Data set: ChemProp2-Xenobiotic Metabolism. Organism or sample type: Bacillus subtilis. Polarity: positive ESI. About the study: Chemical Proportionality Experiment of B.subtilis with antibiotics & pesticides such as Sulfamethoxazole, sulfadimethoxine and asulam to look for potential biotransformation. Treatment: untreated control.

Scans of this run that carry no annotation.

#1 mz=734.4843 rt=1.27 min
74.0971	999
75.1005	25
147.1856	130
183.1624	519
184.1660	34
185.1594	519
237.8658	18
294.2244	42
403.2894	22
405.2884	18

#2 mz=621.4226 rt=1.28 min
57.0707	12
74.0971	999
147.1857	96
183.1624	553
185.1595	141
223.9765	11

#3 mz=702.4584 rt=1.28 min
74.0971	999
140.9689	25
147.1856	119
183.1624	824
185.1595	178
292.2276	32
294.2267	42
459.8446	27
470.2386	36

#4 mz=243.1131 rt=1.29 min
70.0658	235
84.0449	163
86.0970	481
151.0503	151
152.0581	999
160.1120	181
187.1230	454
197.1281	129
215.1180	527
243.1118	541

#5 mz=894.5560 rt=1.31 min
74.0971	797
147.1858	131
183.1624	999
185.1597	315
217.2115	114
217.2381	117
292.2274	67
294.2263	66
401.2935	145
403.2914	213

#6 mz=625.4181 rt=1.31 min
73.0295	24
74.0971	999
75.1003	25
147.1856	84
183.1624	248
185.1594	363

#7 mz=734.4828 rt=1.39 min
52.9614	21
57.9078	23
74.0971	999
75.1003	22
147.1855	124
183.1621	594
185.1593	482
294.2248	59
405.2867	29

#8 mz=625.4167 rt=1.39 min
74.0971	999
147.1862	103
183.1626	260
185.1593	327
206.8489	32
223.9732	70
434.2343	36

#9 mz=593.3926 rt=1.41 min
54.0465	39
74.0971	999
147.1852	89
183.1622	440
185.1590	145
578.4492	47

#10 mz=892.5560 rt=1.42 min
74.0970	754
107.1470	44
147.1857	159
183.1624	999
185.1597	122
266.0408	50
292.2280	78
401.2920	211
403.2896	116
496.9525	52

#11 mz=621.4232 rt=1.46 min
57.0705	14
74.0971	999
147.1857	85
183.1624	511
184.1650	11
185.1594	128
303.3401	15

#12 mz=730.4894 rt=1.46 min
57.0705	12
74.0971	999
147.1857	133
183.1624	826
185.1593	158
221.2688	18
292.2285	44
294.2271	30
401.2937	23
403.2906	21

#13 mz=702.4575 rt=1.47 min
74.0971	999
113.0159	36
147.1857	130
183.1624	888
185.1591	190
326.2939	31

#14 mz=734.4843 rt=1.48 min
74.0971	999
75.1000	33
100.0495	17
147.1854	123
183.1625	526
184.1647	33
185.1594	519
186.1637	20
294.2250	46
533.1041	16

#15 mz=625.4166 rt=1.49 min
74.0971	999
75.1001	26
147.1852	98
183.1625	262
185.1594	416
186.1639	28
213.1841	22
221.9597	22
367.6967	22

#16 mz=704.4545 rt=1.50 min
74.0971	999
147.1855	117
183.1626	689
185.1594	345
214.2423	30
235.2587	29
239.9974	28
294.2253	33
393.8708	29
422.4846	29

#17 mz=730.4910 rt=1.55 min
74.0971	999
147.1858	127
183.1625	808
185.1593	150
211.1443	32
217.2390	38
292.2283	45
401.2937	24
519.1869	23
520.1877	58

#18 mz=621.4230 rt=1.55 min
57.0706	11
74.0971	999
147.1857	107
183.1624	522
185.1595	138
221.8147	10

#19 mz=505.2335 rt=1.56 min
84.9603	654
102.9709	84
267.1019	46
285.1122	299
295.0960	83
303.1229	250
313.1071	999
313.1502	28
331.1177	498
336.1226	51

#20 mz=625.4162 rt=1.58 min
53.9015	24
74.0971	999
75.1003	34
147.1862	69
183.1626	231
185.1595	360
606.3536	36

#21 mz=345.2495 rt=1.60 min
57.0706	102
74.0971	999
86.0970	37
153.0666	17
158.1178	141
186.1120	22
225.0180	37
243.0289	68
299.0721	15
317.0819	49

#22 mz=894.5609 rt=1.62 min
74.0971	890
147.1856	169
153.0802	27
183.1625	999
184.1653	27
185.1593	328
292.2280	56
294.2241	50
401.2958	135
403.2914	215

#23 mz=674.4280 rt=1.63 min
60.9000	32
74.0971	962
97.9936	27
106.0180	31
147.1855	130
183.1626	999
185.1595	173
217.8086	31
243.0388	32
660.5966	30

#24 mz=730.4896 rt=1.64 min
74.0971	999
147.1857	137
183.1624	878
185.1594	166
211.1451	23
292.2281	39
294.2243	17
401.2949	23
403.2911	17
520.1871	39

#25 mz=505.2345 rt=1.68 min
84.9603	692
102.9706	96
267.1014	43
285.1121	377
295.0973	75
303.1233	281
303.3380	42
313.1072	999
331.1176	420
336.1215	54

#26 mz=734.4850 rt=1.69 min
74.0971	999
75.1007	36
147.1854	126
183.1622	539
184.1650	35
185.1596	543

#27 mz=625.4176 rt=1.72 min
74.0971	999
111.9206	48
147.1855	50
183.1619	181
185.1592	296
330.0356	46
416.0366	53

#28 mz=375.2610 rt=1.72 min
57.0706	96
70.0658	134
74.0971	999
86.0972	59
120.0813	45
156.1019	34
183.1493	41
193.0973	300
209.1281	70
253.1183	40

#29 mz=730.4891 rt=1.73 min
74.0971	999
147.1859	128
183.1625	879
185.1595	155
217.2203	28
217.2462	63
292.2276	47
294.2259	27
401.2922	20
403.2910	28

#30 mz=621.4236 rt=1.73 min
57.0705	11
74.0971	999
147.1855	95
183.1625	552
185.1594	133

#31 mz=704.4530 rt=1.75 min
74.0971	999
126.9317	41
147.1853	115
160.9324	50
183.1624	858
185.1595	419
243.7538	44

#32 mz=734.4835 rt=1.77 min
57.0707	24
74.0971	999
75.1005	34
147.1853	124
183.1624	550
184.1658	24
185.1593	486
217.8988	123
294.2274	38
303.3293	32

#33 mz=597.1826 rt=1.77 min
74.0971	37
288.0715	22
307.0556	20
325.0665	86
327.0819	49
342.0814	23
343.0771	999
353.0612	80
371.0720	283
569.1882	102

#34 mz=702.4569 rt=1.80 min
74.0971	999
113.8405	36
147.1859	158
183.1623	883
185.1603	193
257.1278	37
294.2269	36
303.3467	82
388.8385	38
400.0517	39

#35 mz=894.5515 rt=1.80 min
74.0971	844
147.1857	165
183.1625	999
185.1598	302
217.9197	263
292.2282	61
294.2248	88
303.3259	72
401.2930	184
403.2927	205

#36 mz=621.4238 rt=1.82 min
57.0706	16
74.0971	999
75.1005	15
147.1857	111
183.1625	519
185.1594	129

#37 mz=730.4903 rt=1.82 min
74.0971	999
147.1857	138
183.1624	788
184.1660	15
185.1593	158
292.2273	38
294.2262	21
401.2974	16
403.2924	21

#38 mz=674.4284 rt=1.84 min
74.0971	999
95.1317	44
147.1867	105
174.9921	45
183.1624	778
185.1597	156
217.7490	138
217.7759	181
289.3102	47
303.3178	56

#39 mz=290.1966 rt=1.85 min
57.0707	117
74.0971	999
120.0443	39
121.0650	106
160.0944	50
177.1021	67
178.1064	97
245.1285	544
254.1369	93
272.1479	385

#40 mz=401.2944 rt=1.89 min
57.0706	20
74.0971	999
147.1856	33
183.1624	114
201.1024	178

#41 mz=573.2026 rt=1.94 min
52.8972	39
74.0968	51
134.0523	36
185.8932	39
239.0021	36
283.0753	73
301.0859	999
319.0969	575
329.0802	306
347.0911	126

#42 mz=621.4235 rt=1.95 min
57.0707	13
74.0971	999
147.1859	91
183.1625	517
184.1670	12
185.1593	125

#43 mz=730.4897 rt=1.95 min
74.0971	999
147.1858	145
183.1625	905
184.1671	11
185.1594	165
292.2276	44
294.2241	26
401.2936	24
403.2905	13

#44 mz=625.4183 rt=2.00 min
74.0971	999
75.1003	47
147.1853	67
183.1628	251
185.1596	322
269.7196	33
303.3241	37

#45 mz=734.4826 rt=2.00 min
74.0971	999
147.1856	126
183.1625	446
184.1647	25
185.1594	417
277.3438	23
292.2268	31
294.2242	30
296.2215	23
462.3340	22

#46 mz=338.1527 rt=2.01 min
84.9603	454
193.0974	999
206.1279	198
247.0368	117
265.0476	97
287.1280	205
305.1385	110
315.1221	175
333.1330	186
338.1500	103

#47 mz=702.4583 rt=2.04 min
52.0635	37
74.0971	999
147.1857	104
183.1624	843
185.1589	145
209.8517	43
299.3204	41
450.3828	43
618.7133	57

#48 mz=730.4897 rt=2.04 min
74.0971	999
147.1857	144
183.1625	896
185.1596	173
217.2278	42
217.2534	28
292.2275	49
294.2254	22
401.2940	30
403.2946	18

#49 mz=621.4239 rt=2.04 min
70.0659	13
74.0971	999
115.0872	11
147.1858	91
183.1625	504
185.1595	116

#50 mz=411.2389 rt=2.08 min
57.0707	89
70.0660	47
74.0971	999
180.0520	320
193.0975	393
279.0984	216

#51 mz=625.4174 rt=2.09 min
74.0971	999
147.1855	95
183.1628	301
185.1598	389
186.1631	43
292.1134	34
390.7464	37
391.6508	39
438.4029	39
570.5277	39

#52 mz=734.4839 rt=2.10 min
74.0971	999
147.1859	128
183.1625	485
184.1652	30
185.1595	475
186.1626	18
294.2242	30
543.6735	15
670.0426	15
692.9107	16

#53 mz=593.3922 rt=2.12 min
74.0971	999
139.9171	28
144.0448	39
147.1853	94
183.1626	600
185.1592	119
303.3463	27

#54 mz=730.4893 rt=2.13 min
57.0709	12
74.0971	999
147.1857	135
183.1624	922
184.1651	10
185.1594	172
292.2279	46
294.2247	21
401.2928	24
403.2925	26

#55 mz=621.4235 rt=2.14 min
57.0707	13
74.0971	999
147.1857	92
183.1624	509
185.1594	121

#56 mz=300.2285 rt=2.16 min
57.0706	117
74.0971	999
116.9662	60
191.0180	110
208.0870	99
221.1920	47
222.1031	104
235.0079	58
264.1122	88
282.1248	100

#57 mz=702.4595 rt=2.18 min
64.0201	39
74.0971	999
101.0185	41
147.1862	125
183.1624	739
185.1597	197
303.3181	50
518.9589	45
566.6566	45

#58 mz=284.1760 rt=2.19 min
130.0653	51
225.1023	121
243.1128	999
284.1756	146

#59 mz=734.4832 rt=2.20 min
74.0971	999
75.1003	41
147.1853	158
183.1624	559
184.1655	42
185.1593	528
221.8180	65
294.2257	43
303.3307	35
405.2881	27

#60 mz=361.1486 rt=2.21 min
74.0971	106
121.0650	79
153.1023	79
167.0816	150
168.0846	105
178.0587	148
209.1284	89
241.1091	81
316.1522	81
361.1483	999

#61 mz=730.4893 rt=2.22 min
74.0971	999
147.1857	152
183.1624	921
185.1593	187
217.2302	61
292.2293	51
294.2258	27
303.3219	19
401.2943	27
403.2876	18

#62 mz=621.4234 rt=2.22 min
57.0706	11
74.0970	999
147.1859	107
183.1623	495
185.1595	104
219.0361	37

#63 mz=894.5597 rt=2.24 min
74.0971	897
105.9465	50
147.1854	138
183.1626	999
185.1599	314
292.2259	96
401.2932	182
403.2927	254
482.1139	48
599.7192	51

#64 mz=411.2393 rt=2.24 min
57.0706	109
74.0971	999
193.0973	291

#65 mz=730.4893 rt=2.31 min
74.0971	999
147.1857	152
183.1625	980
185.1595	200
217.2283	40
217.2551	30
292.2286	51
294.2252	33
401.2932	31
403.2923	20

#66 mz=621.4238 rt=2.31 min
57.0707	13
74.0971	999
147.1858	96
183.1624	539
185.1594	144
220.7418	26
563.7937	11

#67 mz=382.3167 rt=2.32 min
57.0706	103
59.0499	228
70.0661	15
74.0971	999
117.0915	61
175.1332	23
219.1082	11
219.7999	32
303.3377	11

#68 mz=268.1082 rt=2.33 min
167.0730	36
183.1072	27
196.1123	221
206.0962	34
223.1228	106
233.1655	34
240.1128	26
241.1124	159
241.1365	999
251.1747	21

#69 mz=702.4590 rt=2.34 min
74.0971	999
141.0724	50
147.1859	162
175.0336	44
183.1625	758
185.1597	131
271.8137	46
292.2299	57
297.0833	55
338.7041	45

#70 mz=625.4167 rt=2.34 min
74.0971	999
130.0548	34
147.1855	82
160.9446	31
183.1623	214
185.1593	352
600.8774	34
612.2793	39

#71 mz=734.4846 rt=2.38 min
74.0971	999
75.0996	28
147.1859	129
183.1623	516
184.1647	37
185.1595	546
186.0548	23
220.2575	34
294.2257	46
303.3413	24

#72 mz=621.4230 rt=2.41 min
57.0706	11
74.0971	999
147.1857	101
183.1624	558
185.1595	133
219.8087	39
303.3291	10

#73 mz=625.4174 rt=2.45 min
50.9010	28
74.0971	999
147.1859	76
183.1624	229
185.1592	318
339.9076	33
355.7194	32

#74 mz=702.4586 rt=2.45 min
61.9856	45
74.0971	999
115.9905	43
147.1857	96
183.1622	831
185.1589	102
303.3300	60
326.3528	47

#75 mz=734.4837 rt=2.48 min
74.0970	999
75.1003	38
147.1859	140
183.1627	579
184.1653	36
185.1591	571
214.0475	33
294.2269	39
348.8988	30
672.1153	35

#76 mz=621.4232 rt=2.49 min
57.0707	14
74.0971	999
147.1855	106
183.1624	569
185.1596	136

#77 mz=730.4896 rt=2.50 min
57.0706	17
74.0971	999
147.1857	140
183.1625	958
185.1593	160
224.1480	15
292.2278	42
294.2252	20
401.2949	26
403.2909	29

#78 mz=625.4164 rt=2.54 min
74.0971	999
91.0864	32
147.1850	111
183.1626	279
185.1595	341
222.0913	32
303.3145	58
303.3460	48
338.1514	37
352.4229	30

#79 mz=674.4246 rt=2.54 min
74.0971	999
147.1857	85
183.1625	595
185.1593	114
288.7031	65
292.2268	59
428.0800	63
554.0811	63

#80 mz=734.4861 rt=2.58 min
74.0971	999
147.1857	128
161.8119	20
183.1624	513
185.1595	436
294.2257	26
303.3393	22
440.3231	19
518.9517	19

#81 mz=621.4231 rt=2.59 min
57.0707	15
74.0971	999
147.1856	105
183.1624	513
185.1593	122
359.1087	17

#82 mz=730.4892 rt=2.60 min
74.0971	999
147.1858	142
183.1624	853
185.1593	166
292.2282	32
294.2253	24
401.2956	24
403.2910	25

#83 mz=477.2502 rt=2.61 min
57.0706	99
58.0512	17
74.0971	999
99.0784	17
165.0660	108
259.1081	183
451.0789	20

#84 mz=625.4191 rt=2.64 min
74.0971	999
147.1855	115
183.1619	220
185.1591	398
302.0204	51

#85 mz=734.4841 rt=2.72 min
68.9613	24
74.0970	999
147.1853	142
183.1623	530
185.1595	539
218.8512	65
218.8752	40
389.8021	23
403.2921	31

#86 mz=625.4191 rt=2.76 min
74.0970	999
147.1850	81
183.1627	296
185.1597	355
220.9482	90
290.0399	38
405.2158	38

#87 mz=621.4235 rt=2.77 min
57.0704	11
74.0971	999
147.1858	82
183.1625	517
185.1595	134
582.3433	10

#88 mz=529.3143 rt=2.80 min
74.0970	62
86.0969	29
130.0656	44
183.0914	111
184.0758	259
188.0700	52
217.9911	139
229.0710	32
229.0974	999
303.3332	35

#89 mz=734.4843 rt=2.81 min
62.9881	21
74.0971	999
136.8244	22
147.1859	104
183.1622	533
185.1594	475
234.1018	22
294.2250	34
303.3252	31

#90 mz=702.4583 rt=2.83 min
74.0971	999
105.9707	62
147.1860	107
180.1658	58
183.1627	705
185.1598	151
303.3270	122
390.7393	72
402.6796	63
550.6014	67

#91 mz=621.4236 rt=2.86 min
74.0971	999
147.1858	103
183.1624	470
185.1593	118
221.7595	14

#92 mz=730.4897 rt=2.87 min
74.0971	999
147.1858	141
183.1626	933
185.1596	184
224.1483	20
292.2277	33
294.2235	17
386.9784	13
401.2928	20
403.2902	16

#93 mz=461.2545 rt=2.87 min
57.0706	78
74.0971	999
132.0553	105
243.1132	288
401.6691	43

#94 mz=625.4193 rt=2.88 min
74.0971	999
118.0529	46
119.1134	37
147.1857	100
150.0477	38
183.1628	209
185.1594	311
222.7550	57
223.8253	39
303.3415	41

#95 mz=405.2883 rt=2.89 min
70.0658	25
74.0971	999
147.1860	48
183.1622	42
185.1597	81
195.1132	263
220.1021	57
262.1601	24
262.1915	542
290.1867	66

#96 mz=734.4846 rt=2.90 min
74.0971	999
75.1003	43
147.1858	129
168.8318	25
183.1623	549
184.1651	39
185.1595	505
294.2262	53
296.2256	26
323.9649	26

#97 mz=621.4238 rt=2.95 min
57.0705	12
74.0971	999
147.1857	102
183.1625	522
185.1594	116
223.2068	17

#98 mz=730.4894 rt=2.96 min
74.0971	999
75.1002	12
147.1856	139
183.1625	876
184.1663	14
185.1594	170
292.2279	37
294.2255	16
401.2946	25
403.2911	18

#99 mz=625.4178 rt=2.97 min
60.0622	38
70.0658	51
74.0970	999
147.1855	106
163.9967	40
183.1618	273
185.1595	350
280.0335	41
366.9394	43
520.8707	41

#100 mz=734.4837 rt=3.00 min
74.0971	999
75.1002	49
147.1856	155
183.1624	568
185.1594	566
223.9768	47
294.2261	37
597.4918	27
